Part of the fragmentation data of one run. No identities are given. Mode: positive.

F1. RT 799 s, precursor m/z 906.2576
147.0617 59; 207.0294 103; 221.0826 490; 222.0870 97; 281.0503 747; 282.0525 242; 295.1028 94; 296.1007 61; 341.0168 67; 355.0691 999; 356.0707 252; 357.0683 145; 369.1188 146; 371.1155 63; 429.0912 983; 430.0885 639; 431.0884 422; 445.1109 70; 503.1021 115; 653.1312 100; 890.2303 95; 906.2572 559

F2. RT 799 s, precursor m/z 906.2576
73.0463 196; 147.0669 387; 149.0620 90; 207.0330 270; 221.0844 721; 266.9958 125; 267.9985 89; 281.0509 564; 282.0579 219; 283.0503 142; 327.9679 92; 341.0165 999; 342.0193 357; 343.0145 155; 355.0694 787; 356.0714 363; 357.0670 122; 415.0359 126; 416.0343 167; 429.0875 243; 431.0869 120; 489.0531 103

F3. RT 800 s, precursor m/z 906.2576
73.0463 106; 147.0643 88; 221.0843 510; 222.0867 54; 223.0882 64; 281.0487 279; 282.0498 133; 295.1033 113; 341.0145 286; 342.0226 53; 355.0695 890; 356.0692 374; 357.0662 221; 416.0415 59; 429.0876 999; 430.0879 570; 431.0844 239; 432.0853 133; 503.1036 82; 504.1017 97; 580.1111 51; 906.2584 450

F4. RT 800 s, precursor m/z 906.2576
73.0466 606; 109.1003 149; 147.0652 250; 149.0637 93; 207.0321 284; 208.0335 91; 221.0843 645; 222.0836 330; 223.0794 173; 281.0509 505; 282.0509 285; 326.9659 99; 341.0160 659; 342.0207 480; 343.0091 137; 355.0689 999; 356.0679 326; 400.9856 128; 415.0350 105; 429.0849 462; 430.0887 150; 432.0873 85

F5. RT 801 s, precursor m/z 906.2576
73.0459 320; 147.0641 279; 148.0688 137; 207.0325 152; 209.0285 83; 221.0841 999; 266.9974 139; 281.0508 384; 282.0504 97; 284.0546 70; 295.1023 154; 341.0173 579; 342.0188 202; 355.0699 515; 356.0728 158; 357.0671 146; 400.9832 104; 402.9778 71; 415.0394 94; 429.0880 346; 430.0837 113; 431.0909 77

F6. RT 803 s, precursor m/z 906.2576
221.0831 417; 222.0854 169; 281.0498 391; 295.1003 146; 297.1033 41; 341.0178 88; 355.0692 724; 356.0685 277; 357.0713 205; 358.0693 107; 369.1187 96; 372.0996 46; 393.2371 49; 415.0400 86; 429.0890 999; 430.0875 410; 431.0862 270; 432.0782 60; 489.0506 66; 503.1037 70; 577.1233 50; 906.2599 419

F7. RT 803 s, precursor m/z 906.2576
73.0467 961; 147.0641 558; 207.0327 597; 208.0311 166; 221.0837 944; 222.0825 198; 266.9975 126; 281.0499 999; 282.0495 168; 341.0188 854; 342.0186 191; 343.0180 216; 355.0695 841; 356.0700 422; 357.0669 257; 358.0653 158; 400.9819 138; 401.9879 129; 415.0354 302; 429.0883 299; 430.0865 262; 431.0898 203

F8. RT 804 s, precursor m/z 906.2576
73.0464 999; 147.0655 449; 207.0320 465; 208.0297 156; 209.0317 137; 221.0847 635; 266.9989 253; 281.0490 727; 282.0515 350; 295.0976 128; 341.0178 396; 342.0162 349; 343.0166 216; 355.0691 945; 356.0703 472; 357.0667 236; 400.9824 158; 401.9796 127; 415.0352 150; 429.0871 687; 430.0892 285; 431.0833 120

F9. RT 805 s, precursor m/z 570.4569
113.1310 346; 117.0909 349; 134.0918 67; 177.1123 584; 283.2668 999; 371.2235 350; 372.2303 513; 553.4291 72

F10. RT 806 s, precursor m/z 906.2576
131.0334 58; 147.0626 181; 221.0837 306; 222.0863 62; 281.0500 311; 282.0495 109; 283.0499 68; 295.1039 170; 297.0813 78; 297.1064 74; 341.0179 204; 355.0667 828; 356.0681 371; 357.0677 131; 369.1199 94; 429.0899 999; 430.0876 660; 431.0892 204; 503.1039 102; 577.1224 53; 890.2336 53; 906.2572 381

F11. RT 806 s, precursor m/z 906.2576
73.0462 599; 147.0649 416; 148.0655 98; 207.0310 248; 221.0834 608; 222.0851 153; 223.0831 79; 266.9983 215; 281.0503 682; 282.0519 157; 295.1067 112; 341.0169 999; 342.0180 163; 343.0146 212; 355.0701 602; 356.0706 279; 357.0626 158; 415.0341 304; 416.0350 134; 429.0859 716; 430.0866 115; 431.0866 178

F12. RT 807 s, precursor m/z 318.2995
161.1312 350; 213.2310 188; 256.2643 999; 256.8758 171; 318.2970 771

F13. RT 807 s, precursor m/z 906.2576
147.0638 79; 207.0311 73; 221.0840 152; 281.0519 191; 283.0472 61; 295.0981 62; 341.0174 93; 355.0701 743; 356.0681 326; 357.0687 122; 358.0742 76; 415.0401 35; 429.0874 999; 430.0883 478; 431.0858 198; 432.0869 179; 433.0840 38; 503.1116 107; 505.1136 54; 751.6591 40; 870.7213 49; 906.2574 280

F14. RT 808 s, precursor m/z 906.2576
73.0465 517; 147.0654 478; 207.0315 402; 208.0314 175; 221.0843 655; 222.0840 141; 223.0821 97; 266.9956 92; 281.0499 626; 295.1018 92; 341.0170 735; 342.0167 448; 343.0170 169; 355.0702 999; 356.0686 270; 357.0687 260; 400.9804 113; 415.0363 99; 429.0870 255; 430.0888 232; 431.0841 73; 563.0709 81

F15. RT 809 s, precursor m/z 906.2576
73.0460 180; 147.0651 132; 221.0840 227; 267.0016 66; 281.0518 179; 282.0512 82; 283.0474 95; 295.1024 137; 297.1023 60; 340.9812 58; 341.0147 71; 355.0683 973; 356.0706 274; 357.0693 129; 429.0885 999; 430.0880 330; 431.0884 339; 432.0872 114; 503.1038 240; 653.1368 55; 890.2301 63; 906.2554 366

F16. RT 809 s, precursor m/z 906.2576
71.0847 125; 73.0464 881; 83.0868 95; 147.0643 620; 207.0315 380; 208.0326 112; 221.0845 902; 222.0844 473; 223.0809 112; 266.9968 253; 281.0502 893; 282.0511 119; 295.1024 166; 341.0165 999; 342.0168 505; 343.0116 177; 355.0692 654; 356.0694 297; 357.0682 128; 400.9856 115; 429.0884 504; 430.0928 111

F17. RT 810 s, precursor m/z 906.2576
73.0470 404; 147.0649 247; 148.0661 97; 207.0312 281; 221.0841 721; 222.0836 244; 267.0002 147; 281.0503 544; 282.0521 113; 326.9612 135; 341.0165 999; 342.0172 441; 343.0157 120; 355.0705 690; 356.0701 428; 357.0695 173; 400.9858 154; 415.0364 134; 417.0362 117; 429.0879 214; 430.0943 124; 431.0885 231

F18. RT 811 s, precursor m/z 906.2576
73.0460 40; 147.0668 121; 200.0471 51; 207.0311 90; 221.0825 157; 281.0490 134; 282.0511 39; 295.1037 71; 318.2993 37; 355.0679 999; 356.0694 262; 357.0643 107; 370.1208 53; 429.0877 723; 430.0887 559; 431.0854 376; 432.0820 44; 445.1186 90; 503.1072 101; 889.2266 53; 892.2222 56; 906.2584 327

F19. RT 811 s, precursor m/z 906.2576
73.0465 822; 147.0652 885; 207.0313 507; 221.0839 952; 222.0841 144; 266.9987 141; 281.0504 849; 282.0497 184; 292.1737 111; 295.1017 169; 341.0173 782; 342.0163 619; 343.0128 240; 355.0699 999; 356.0700 401; 357.0666 339; 400.9843 112; 415.0348 149; 418.0276 98; 429.0891 790; 430.0887 356; 431.0919 190

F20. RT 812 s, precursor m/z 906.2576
73.0465 857; 147.0652 284; 148.0663 117; 207.0333 384; 208.0323 153; 221.0840 999; 222.0865 223; 223.0811 222; 266.9979 225; 281.0496 657; 282.0523 127; 341.0181 903; 342.0195 456; 343.0172 139; 344.0162 176; 355.0684 864; 356.0726 289; 357.0663 367; 400.9836 142; 429.0930 321; 430.0905 198; 431.0858 233

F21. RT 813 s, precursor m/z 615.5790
59.0490 104; 89.0614 591; 98.9838 998; 121.1032 266; 161.0777 694; 237.2523 459; 251.1975 460; 283.2663 173; 528.3373 597; 615.5736 999

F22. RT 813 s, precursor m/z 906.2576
73.0467 441; 147.0647 420; 207.0327 260; 208.0316 108; 221.0838 999; 222.0829 244; 223.0873 109; 267.0010 101; 281.0492 413; 282.0521 90; 295.1031 101; 339.2986 56; 341.0171 502; 342.0186 64; 355.0689 898; 356.0676 139; 400.9799 68; 401.9721 61; 402.9805 64; 429.0858 221; 430.0892 117; 431.0837 115

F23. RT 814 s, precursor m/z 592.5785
141.0904 950; 195.1214 662; 309.3286 699; 310.3304 434; 327.3372 723; 328.3442 999; 592.5821 628

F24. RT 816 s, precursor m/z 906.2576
73.0459 769; 147.0637 729; 148.0635 138; 207.0309 367; 221.0852 999; 222.0858 132; 266.9957 170; 281.0494 919; 283.0461 103; 295.0968 114; 341.0164 804; 342.0173 135; 355.0701 671; 356.0705 652; 357.0609 82; 371.0934 111; 400.9836 214; 415.0343 174; 429.0892 431; 430.0871 196; 431.0874 178; 489.0476 113

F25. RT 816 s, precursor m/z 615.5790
83.0861 116; 183.1168 631; 193.0972 909; 615.5793 999

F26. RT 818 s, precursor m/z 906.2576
73.0460 999; 147.0661 153; 148.0645 406; 206.9943 127; 207.0313 471; 208.0310 190; 209.0255 122; 221.0848 734; 267.0013 128; 268.0020 127; 281.0486 865; 341.0180 651; 342.0199 344; 343.0125 151; 355.0698 571; 356.0694 512; 357.0668 312; 371.1709 158; 400.9769 234; 429.0838 709; 430.0926 162; 579.5318 123

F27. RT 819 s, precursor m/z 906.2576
147.0628 101; 173.0924 91; 186.2196 103; 207.0287 72; 221.0845 305; 222.0845 133; 281.0496 101; 295.1021 196; 296.1005 170; 355.0684 360; 356.0664 162; 357.0638 237; 358.0681 196; 429.0878 999; 430.0898 205; 431.0875 202; 445.1128 77; 489.0538 83; 503.1060 252; 593.5121 98; 855.5724 69; 906.2514 461

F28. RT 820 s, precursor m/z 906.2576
147.0714 39; 207.0339 37; 221.0838 168; 222.0872 46; 281.0502 122; 355.0689 999; 356.0692 297; 357.0695 292; 429.0882 348; 430.0892 476; 431.0867 358; 489.0496 60; 503.1116 190; 523.4739 53; 603.5056 45; 616.4827 75; 651.1311 63; 654.5239 125; 824.6689 38; 848.4670 46; 850.4545 131; 906.2548 384

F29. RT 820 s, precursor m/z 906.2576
73.0469 366; 147.0646 325; 148.0679 137; 207.0330 329; 221.0852 690; 222.0842 145; 223.0776 350; 281.0496 999; 295.1022 137; 309.2739 169; 341.0176 731; 342.0205 210; 343.0145 161; 355.0686 430; 356.0714 208; 357.0648 227; 358.0723 160; 400.9978 142; 415.0415 135; 429.0877 347; 431.0833 178; 491.0485 147

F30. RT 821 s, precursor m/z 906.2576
73.0459 131; 147.0627 64; 221.0809 242; 281.0502 335; 295.1024 344; 296.0960 171; 329.1760 79; 341.0152 190; 355.0687 901; 356.0716 292; 356.3077 60; 357.0716 111; 399.3204 77; 429.0872 999; 430.0888 617; 431.0865 163; 443.1403 118; 490.0529 64; 577.1260 275; 652.1429 76; 892.2256 134; 906.2688 266

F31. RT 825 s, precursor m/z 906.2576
221.0842 571; 281.0495 196; 296.1125 145; 341.0169 168; 355.0695 915; 356.0663 435; 358.0594 56; 369.1246 108; 417.0403 85; 429.0869 999; 430.0847 345; 431.0880 367; 431.1595 218; 504.1073 82; 564.0757 144; 566.4328 58; 587.4211 212; 591.5562 92; 647.5012 41; 735.4934 250; 891.7224 122; 906.2643 224

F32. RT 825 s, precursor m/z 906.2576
58.0360 405; 123.1156 388; 139.0718 206; 207.0337 652; 221.0852 866; 281.0497 830; 282.0459 277; 285.2406 263; 327.9657 344; 341.0180 961; 342.0270 212; 355.0735 560; 356.0643 541; 357.0674 323; 369.1250 202; 377.2425 192; 401.9786 202; 416.0363 345; 429.0903 402; 430.0886 999; 554.3457 306; 851.6326 416

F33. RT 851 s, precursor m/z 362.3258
118.0862 195; 132.1038 243; 204.1384 238; 204.1779 9; 216.1302 175; 256.2629 81; 257.2642 217; 300.2678 144; 301.2888 122; 301.3128 52; 322.1403 166; 362.3212 999

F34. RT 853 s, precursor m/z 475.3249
55.0529 900; 69.0331 604; 83.0514 313; 111.0423 218; 169.9585 999; 170.0189 41; 310.2512 276; 377.3015 259; 392.3320 184; 420.3544 343; 475.3186 592

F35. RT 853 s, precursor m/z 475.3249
57.0691 21; 71.0495 49; 83.0490 68; 93.0708 21; 102.0594 76; 111.0422 27; 117.0538 37; 159.0826 21; 171.0554 50; 334.2140 20; 350.2068 35; 361.8793 20; 457.3155 21; 475.3259 999

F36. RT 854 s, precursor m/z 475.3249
83.0489 120; 105.0698 26; 203.0873 53; 221.1110 84; 364.3924 39; 475.3243 999

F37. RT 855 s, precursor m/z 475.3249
83.0497 999; 96.0427 397; 103.0529 746; 103.0751 37; 111.0460 594; 284.9419 499; 457.3043 214

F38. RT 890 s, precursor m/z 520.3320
60.0789 115; 83.0839 150; 87.0248 385; 89.0599 999; 94.0641 256; 125.0003 131; 184.0724 584; 215.1254 128; 220.8816 146; 225.1498 520; 226.0920 280; 230.1888 238; 272.2401 311; 279.9962 108; 315.2839 175; 320.1964 328; 333.0959 101; 349.2440 223; 350.1901 286; 366.7852 146; 377.0988 142; 390.7295 195

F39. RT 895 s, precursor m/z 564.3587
55.0165 390; 71.0728 595; 86.0975 979; 87.0441 157; 88.0853 177; 89.0579 191; 125.0008 999; 130.0782 51; 135.0796 95; 148.9948 119; 184.0730 646; 188.1452 147; 194.0955 328; 236.8616 50; 272.2457 52; 341.2955 77; 358.8431 326; 377.7061 78

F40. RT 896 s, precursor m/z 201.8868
53.9389 93; 84.9590 831; 92.0557 403; 97.9303 57; 130.8803 456; 131.0830 999; 145.1013 821; 145.1407 34; 158.9061 161; 186.1029 250; 187.1116 282

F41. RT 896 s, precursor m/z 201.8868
53.9390 749; 56.9640 999; 84.9593 317; 99.0025 299; 131.0602 162; 188.0366 784

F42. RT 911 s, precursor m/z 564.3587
89.0575 999; 133.0876 908; 177.1102 230; 178.0871 226; 184.0710 508; 302.8190 195; 349.2773 509; 403.2543 68; 428.2786 163; 428.9403 139; 458.7702 257; 490.7466 104; 525.8695 106; 535.2459 336; 547.3276 173; 548.3234 98; 548.7225 136

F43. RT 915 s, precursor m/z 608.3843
89.0561 302; 133.0842 449; 177.1104 294; 184.0694 757; 204.0836 239; 222.1393 399; 281.1880 141; 309.1872 227; 425.3707 425; 464.8015 292; 504.3119 163; 504.5543 46; 544.9276 158; 547.3246 88; 551.7545 376; 590.6501 548; 591.3571 999; 608.3921 779

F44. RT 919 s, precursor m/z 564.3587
59.0486 224; 72.0824 405; 86.0360 58; 89.0580 999; 121.0622 142; 133.0857 250; 184.0730 423; 221.0893 277; 289.9084 291; 345.0757 271; 351.7826 276; 402.7031 45; 415.2608 148; 451.2155 50; 459.1819 205

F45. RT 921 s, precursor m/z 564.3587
60.0575 761; 88.0776 251; 89.0599 645; 114.9607 363; 133.0877 200; 168.0729 999; 184.0727 942; 248.8742 600; 321.0786 180; 341.8333 465; 360.9793 239; 391.7743 90; 400.7460 81; 453.6621 188; 457.7421 93; 458.7466 173; 466.7238 595

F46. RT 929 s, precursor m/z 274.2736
53.9384 190; 57.0699 539; 58.0638 319; 71.0839 999; 84.0456 110; 93.0682 131; 144.1000 284; 144.8673 499; 156.8890 402; 162.1287 87; 170.9672 81; 172.8625 319; 176.1441 106; 178.1210 81; 203.1020 120; 203.8900 41; 213.2443 51; 216.1719 110; 235.8587 164; 242.7928 503; 272.2400 65; 274.2719 959

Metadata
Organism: Tunicata
Mass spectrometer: 6545 Q-TOF LC/MS
Preparation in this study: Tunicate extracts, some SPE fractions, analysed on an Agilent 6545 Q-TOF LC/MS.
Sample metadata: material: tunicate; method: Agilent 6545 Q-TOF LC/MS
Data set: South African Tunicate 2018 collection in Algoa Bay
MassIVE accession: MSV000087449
